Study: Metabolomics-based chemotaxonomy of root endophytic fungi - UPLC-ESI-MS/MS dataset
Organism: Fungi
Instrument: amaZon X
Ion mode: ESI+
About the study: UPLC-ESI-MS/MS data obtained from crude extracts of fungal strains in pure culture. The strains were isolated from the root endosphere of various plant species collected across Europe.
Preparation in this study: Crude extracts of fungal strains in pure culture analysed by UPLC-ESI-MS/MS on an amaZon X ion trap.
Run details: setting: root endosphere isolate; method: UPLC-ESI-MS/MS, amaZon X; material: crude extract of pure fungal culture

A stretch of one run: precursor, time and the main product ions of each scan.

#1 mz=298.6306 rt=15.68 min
100.115=405
102.116=473
116.022=874
133.085=468
134.093=199
150.021=151
153.051=189
166.115=182
174.928=901
182.084=530
186.116=536
199.084=241
201.140=811
233.053=875
237.116=276
238.204=140
239.053=905
240.175=417
250.241=437
251.168=465
252.210=1000
252.804=907
253.159=299
254.084=835
261.178=315
262.904=578
263.085=501
268.256=939
269.147=392
279.189=737
280.083=794
282.002=458

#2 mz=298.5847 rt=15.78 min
111.101=498
133.062=1000
177.053=115
179.209=352
183.053=83
185.116=164
186.959=384
244.303=293
254.177=46
255.053=262
261.101=695
261.905=92
270.334=193
278.866=319
279.185=386
279.344=44
280.022=269
280.262=331
280.735=301
281.013=159
283.208=132

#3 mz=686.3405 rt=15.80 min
268.898=117
283.222=116
309.239=259
354.996=483
356.080=113
359.079=84
371.264=122
375.097=101
387.205=64
396.867=64
423.701=87
428.495=150
429.029=1000
429.289=125
430.047=576
431.024=225
459.260=163
512.054=58
513.220=81
537.338=68
558.218=84
603.545=79
638.321=112
639.379=88
640.232=69
666.778=69
667.439=204
668.405=330
669.489=240
669.977=71
670.208=63
675.022=91
675.889=180
676.672=72
679.282=66
681.400=61

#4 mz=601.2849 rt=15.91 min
179.090=94
282.995=133
295.265=76
297.329=162
309.255=105
311.322=69
339.133=109
349.154=1000
350.190=239
371.169=130
373.323=71
385.102=68
397.178=80
411.390=138
415.173=905
416.171=101
453.170=84
459.336=155
477.377=92
483.278=67
514.680=77
517.943=67
521.475=108
525.494=76
537.428=67
543.351=77
545.385=109
581.969=218
582.443=452
583.266=583
583.416=96
584.333=201
585.225=128
588.929=81
591.940=71
599.455=409

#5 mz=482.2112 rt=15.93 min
283.144=515
284.113=66
325.195=135
326.175=44
355.183=877
356.227=209
462.387=33
463.366=114
464.757=83
465.318=1000
466.290=198

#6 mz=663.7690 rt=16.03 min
495.252=231
496.306=137
551.285=788
552.260=353
553.300=36
607.317=1000
608.311=245

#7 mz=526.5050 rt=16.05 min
177.061=50
271.195=31
283.208=62
297.269=78
298.269=33
309.125=33
327.177=796
328.154=123
507.394=60
508.313=99
508.514=42
509.325=1000
510.290=251
511.390=36

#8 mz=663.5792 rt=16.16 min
405.398=37
495.252=309
496.245=238
551.274=959
551.835=33
552.307=303
553.321=59
607.310=1000
608.270=264
651.299=35

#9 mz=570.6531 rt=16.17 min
177.114=50
267.102=32
270.950=32
281.261=139
283.217=96
309.282=171
323.258=123
352.973=31
371.170=1000
372.191=174
383.238=55
552.353=50
553.349=623
554.265=198
554.994=35
555.307=78
560.701=35
561.211=31

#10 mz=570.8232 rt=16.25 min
177.097=45
265.118=42
281.241=205
283.241=89
301.190=34
309.242=240
315.044=40
323.313=442
327.137=65
371.185=1000
372.213=155
383.186=32
537.224=31
552.309=67
553.334=628
554.343=198
554.951=46
555.293=94

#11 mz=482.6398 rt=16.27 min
283.127=486
284.151=60
464.336=49
465.307=1000
466.315=241
467.255=39

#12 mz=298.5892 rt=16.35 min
111.048=95
113.147=978
133.109=858
144.146=580
164.205=104
174.147=470
175.011=55
183.115=157
184.147=1000
186.896=159
198.928=579
200.147=279
220.080=172
225.116=402
229.085=818
240.235=61
241.178=697
244.240=471
251.209=144
254.760=902
263.116=337
267.146=511
280.954=89
282.125=412

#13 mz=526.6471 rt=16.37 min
177.046=61
221.080=40
227.210=40
239.121=30
283.145=55
315.175=38
327.163=917
328.171=130
508.368=93
508.849=65
509.326=1000
510.313=314
511.315=42

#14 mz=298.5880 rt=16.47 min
103.137=348
129.114=84
133.174=51
140.177=110
141.147=129
173.053=462
185.990=202
191.020=63
195.053=214
225.145=100
226.020=83
240.272=329
253.053=259
267.240=430
269.303=155
270.183=461
279.041=587
280.064=1000
280.993=806
281.188=119

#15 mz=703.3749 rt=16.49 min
263.125=170
309.235=150
381.355=55
413.121=65
419.194=444
429.124=63
440.084=59
445.273=60
453.826=71
460.132=55
461.899=53
503.267=234
504.281=83
505.347=62
542.210=67
554.429=55
569.321=566
570.308=163
571.273=56
594.835=96
602.117=57
620.210=74
679.437=75
683.058=106
683.450=852
684.049=152
684.430=1000
685.419=423
686.280=68
686.436=74
687.161=54
690.522=56
691.994=77
695.335=64
697.403=76
701.466=833

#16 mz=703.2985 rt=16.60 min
221.114=45
233.133=50
281.169=51
291.001=44
309.102=51
318.023=45
351.733=40
388.041=78
407.316=40
419.163=59
426.839=60
429.036=41
430.033=64
456.200=41
497.836=49
503.250=354
504.215=123
516.023=43
521.284=40
535.459=46
542.612=41
565.210=49
568.710=55
569.345=69
570.386=45
573.879=55
587.343=59
589.255=46
616.929=45
619.433=48
620.491=41
667.350=88
684.453=174
685.415=251
690.419=59
701.470=1000

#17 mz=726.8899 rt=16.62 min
233.118=39
413.283=67
415.394=90
427.315=31
467.300=32
487.961=32
543.285=53
548.304=34
554.241=36
561.294=96
562.256=34
597.257=32
663.383=56
669.334=31
679.366=32
680.998=106
681.359=1000
682.338=240
691.441=52
692.393=45
706.397=43
720.866=35
725.329=48

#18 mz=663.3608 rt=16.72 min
283.277=30
489.337=38
495.249=313
496.245=165
543.372=46
551.293=917
552.351=271
553.427=32
607.315=1000
608.299=259
650.673=37

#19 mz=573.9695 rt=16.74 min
255.296=153
259.220=41
267.300=42
270.244=43
276.236=59
280.285=75
281.248=570
282.230=86
283.286=1000
284.269=180
301.192=149
302.170=58
376.344=39
383.241=36
538.528=161
554.552=79
555.335=439
556.467=435
556.782=71
557.392=403
557.957=41
558.338=43

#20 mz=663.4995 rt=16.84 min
269.314=33
405.299=33
495.237=375
496.238=176
543.409=90
551.293=974
552.257=323
607.314=1000
608.284=295
651.074=54

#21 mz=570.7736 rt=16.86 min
177.052=45
221.154=43
265.150=38
267.116=45
281.229=238
283.127=39
299.196=32
309.272=44
315.272=34
327.159=68
369.243=35
371.188=1000
372.164=117
453.294=35
552.230=72
552.474=31
553.338=762
553.979=43
554.333=220
555.280=161

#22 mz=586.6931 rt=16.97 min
474.326=720
475.283=358
476.315=48
530.333=1000
531.316=280
532.349=38

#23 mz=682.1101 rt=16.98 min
233.139=1000
251.198=206
291.041=438
367.161=404
387.148=277
389.178=275
406.467=200
408.049=281
426.378=203
440.155=199
465.089=292
467.178=204
482.256=320
483.373=359
523.051=255
540.951=269
541.255=226
542.214=302
614.399=227
616.302=221
657.395=313
662.557=237
663.395=357
664.391=373
670.267=353
671.843=357
680.355=418

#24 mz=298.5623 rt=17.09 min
135.178=157
142.147=459
164.928=264
179.115=114
181.053=547
184.959=163
186.981=287
191.145=149
195.147=144
203.114=75
205.177=95
206.095=589
218.982=230
223.145=103
225.241=458
234.928=219
239.022=246
252.022=468
254.115=929
261.267=71
263.116=606
268.194=1000
270.145=121
278.270=109
280.150=538
281.022=343

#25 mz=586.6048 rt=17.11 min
281.221=189
282.264=38
283.307=98
371.157=129
372.184=112
474.291=646
475.307=317
476.276=54
487.087=32
530.328=1000
531.325=297
558.345=30
567.289=31
568.292=82
569.302=174
570.333=65

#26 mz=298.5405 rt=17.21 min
100.084=262
104.115=151
109.114=94
111.084=282
133.116=289
141.175=215
151.082=102
158.200=210
174.903=40
176.021=99
177.018=59
184.102=316
196.990=250
199.022=117
209.006=230
214.020=91
239.177=139
240.147=147
253.116=708
261.022=436
267.146=214
268.240=388
269.147=388
270.339=609
279.195=1000
279.741=431
280.049=692
280.315=385
281.200=432

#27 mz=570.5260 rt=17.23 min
177.095=37
221.043=60
227.065=32
271.083=48
283.294=38
315.060=43
327.157=63
371.189=1000
372.261=96
465.267=31
551.249=44
552.406=75
552.968=102
553.324=935
554.389=196
560.720=48

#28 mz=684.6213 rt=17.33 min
268.919=58
324.950=75
355.034=275
356.060=84
358.959=98
360.251=31
361.253=31
429.024=1000
430.010=312
430.989=123

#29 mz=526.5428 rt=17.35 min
177.079=51
221.155=36
270.284=49
283.238=69
315.123=50
327.176=1000
328.149=113
508.434=58
509.310=986
509.989=49
510.303=190

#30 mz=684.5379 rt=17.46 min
268.925=40
284.964=33
324.986=31
355.033=223
356.075=62
358.954=78
360.422=31
429.019=1000
430.002=274
430.989=126

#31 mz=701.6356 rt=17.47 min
233.120=958
249.043=263
291.171=351
309.226=469
349.268=402
355.007=1000
362.215=256
364.728=242
367.284=328
371.090=737
406.947=274
429.022=385
445.047=356
466.216=243
476.411=256
482.288=284
503.288=304
558.362=470
561.990=312
588.283=395
588.503=247
621.586=297
637.367=269
674.370=451
679.411=394
682.560=796
684.546=498
685.258=490
689.228=245

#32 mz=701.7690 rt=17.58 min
233.141=331
283.111=205
290.774=225
291.147=267
347.252=203
362.138=372
371.075=237
407.194=459
444.746=441
453.778=260
454.140=350
457.283=472
464.813=247
474.306=280
475.302=532
500.116=262
503.320=506
523.320=337
541.513=334
547.324=200
549.680=270
577.378=240
588.397=452
597.962=222
600.280=203
618.117=206
656.734=202
675.540=429
682.649=817
683.479=1000
684.308=400
689.018=262
689.430=223
689.867=439

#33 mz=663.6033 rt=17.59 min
283.293=31
495.243=263
496.263=162
543.286=57
551.300=972
552.276=307
553.273=56
607.313=1000
608.316=264
647.527=39

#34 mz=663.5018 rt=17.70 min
495.238=268
496.244=175
543.391=73
544.348=34
551.279=758
552.275=276
585.573=38
607.325=1000
608.288=316
617.262=31
643.707=35
646.420=43
650.856=33

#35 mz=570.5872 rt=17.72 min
177.061=69
265.096=59
271.263=70
281.137=30
283.185=50
327.228=45
371.191=934
372.167=176
415.244=34
475.522=41
503.751=33
522.786=39
525.357=31
549.966=32
551.629=42
552.365=92
553.310=1000
553.934=71
554.323=132
554.897=32
555.326=88

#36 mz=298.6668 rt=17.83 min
156.084=330
180.007=385
183.059=727
185.178=354
186.937=826
198.990=470
205.122=338
226.865=656
237.146=386
239.085=959
241.285=708
252.178=680
252.842=603
256.303=362
261.178=372
270.310=713
273.820=779
275.215=421
275.831=784
276.126=417
276.939=332
279.319=437
279.962=1000
280.179=629
281.198=920
281.803=384
283.772=334

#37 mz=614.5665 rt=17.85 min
221.092=52
222.093=33
265.044=38
309.054=106
309.310=41
315.170=62
327.177=58
356.980=137
357.973=123
415.210=1000
416.156=88
463.303=33
474.677=35
536.331=41
552.617=37
566.570=32
571.924=59
572.470=35
573.015=42
573.557=33
591.960=49
592.764=62
594.637=35
594.884=47
595.211=52
596.170=146
596.548=117
597.311=646
598.124=40
598.412=103
598.877=35
599.293=34
599.870=38
604.679=49
607.085=34
613.028=33

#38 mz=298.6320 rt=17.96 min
113.128=157
121.116=144
180.005=137
185.983=447
189.084=174
195.209=158
199.897=172
225.022=166
228.071=155
243.115=224
251.152=113
251.929=141
253.117=382
261.141=415
263.085=273
268.772=138
273.754=162
274.917=274
278.744=307
279.216=171
280.088=1000
280.906=172
281.093=292
291.771=115

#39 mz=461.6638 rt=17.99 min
136.979=40
151.061=92
153.125=228
167.062=94
177.104=128
181.052=1000
182.046=245
191.105=95
401.326=44
415.200=69
429.419=323
430.376=79
440.059=31
443.216=112

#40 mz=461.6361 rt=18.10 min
138.038=38
151.046=133
153.074=182
166.996=38
177.159=74
181.079=1000
182.085=187
191.095=58
380.288=54
415.189=52
421.656=35
429.409=348
430.472=48
433.230=31
438.459=63
439.666=32
440.662=30
443.168=128
443.723=38
444.271=70
